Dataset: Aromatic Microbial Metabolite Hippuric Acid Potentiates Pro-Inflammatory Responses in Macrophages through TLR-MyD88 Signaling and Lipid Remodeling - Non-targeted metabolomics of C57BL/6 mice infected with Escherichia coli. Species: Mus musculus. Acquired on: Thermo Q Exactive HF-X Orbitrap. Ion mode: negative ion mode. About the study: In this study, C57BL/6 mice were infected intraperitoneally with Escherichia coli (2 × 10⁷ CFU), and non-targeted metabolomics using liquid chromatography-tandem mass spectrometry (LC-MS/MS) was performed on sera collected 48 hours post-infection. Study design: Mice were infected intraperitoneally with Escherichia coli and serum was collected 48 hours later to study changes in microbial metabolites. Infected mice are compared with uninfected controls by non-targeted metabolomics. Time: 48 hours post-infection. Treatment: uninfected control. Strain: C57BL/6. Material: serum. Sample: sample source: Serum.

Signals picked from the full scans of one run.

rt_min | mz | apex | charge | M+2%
9.42 | 238.9263 | 4.6e5 | - | -
9.42 | 410.8948 | 3.6e5 | 1 | 20
9.42 | 296.0380 | 3.4e5 | - | -
9.42 | 423.0914 | 2.5e5 | - | -
9.44 | 132.0301 | 3.6e6 | - | -
9.44 | 143.1077 | 2.3e6 | - | -
9.44 | 115.0400 | 1.4e6 | - | -
9.44 | 283.1049 | 1.2e6 | 1 | -
9.44 | 76.9700 | 1.0e6 | - | -
9.44 | 259.0130 | 5.4e5 | - | -
9.46 | 171.0064 | 2.9e6 | - | -
9.46 | 157.1234 | 2.5e6 | - | -
9.46 | 225.0994 | 2.3e6 | 1 | -
9.46 | 137.0406 | 1.7e6 | - | -
9.46 | 87.0451 | 1.4e6 | - | -
9.46 | 300.0491 | 9.4e5 | 1 | -
9.46 | 273.0383 | 9.3e5 | - | -
9.46 | 131.0349 | 8.4e5 | - | -
9.46 | 186.0173 | 6.0e5 | - | -
9.46 | 258.9918 | 3.2e5 | - | -
9.46 | 166.0291 | 3.2e5 | - | -
9.48 | 74.0247 | 2.5e6 | - | -
9.48 | 278.0006 | 1.8e6 | - | -
9.48 | 108.0424 | 1.5e6 | - | -
9.48 | 382.1007 | 9.9e5 | 1 | -
9.48 | 409.1742 | 9.4e5 | - | -
9.48 | 170.9970 | 6.1e5 | - | -
9.48 | 285.9864 | 5.9e5 | - | -
9.48 | 232.9247 | 4.0e5 | - | -
9.48 | 254.0341 | 3.4e5 | - | -
9.48 | 546.5700 | 3.1e5 | - | -
9.48 | 284.0988 | 2.9e5 | - | -
9.48 | 231.0599 | 2.7e5 | - | -
9.48 | 261.0287 | 2.6e5 | - | -
9.48 | 90.9858 | 2.6e5 | - | -
9.48 | 829.8467 | 2.6e5 | 2 | -
9.48 | 115.9207 | 2.5e5 | - | -
9.50 | 545.5674 | 2.8e6 | 3 | -
9.50 | 408.9234 | 1.4e6 | 2 | -
9.50 | 191.0198 | 1.4e6 | - | -
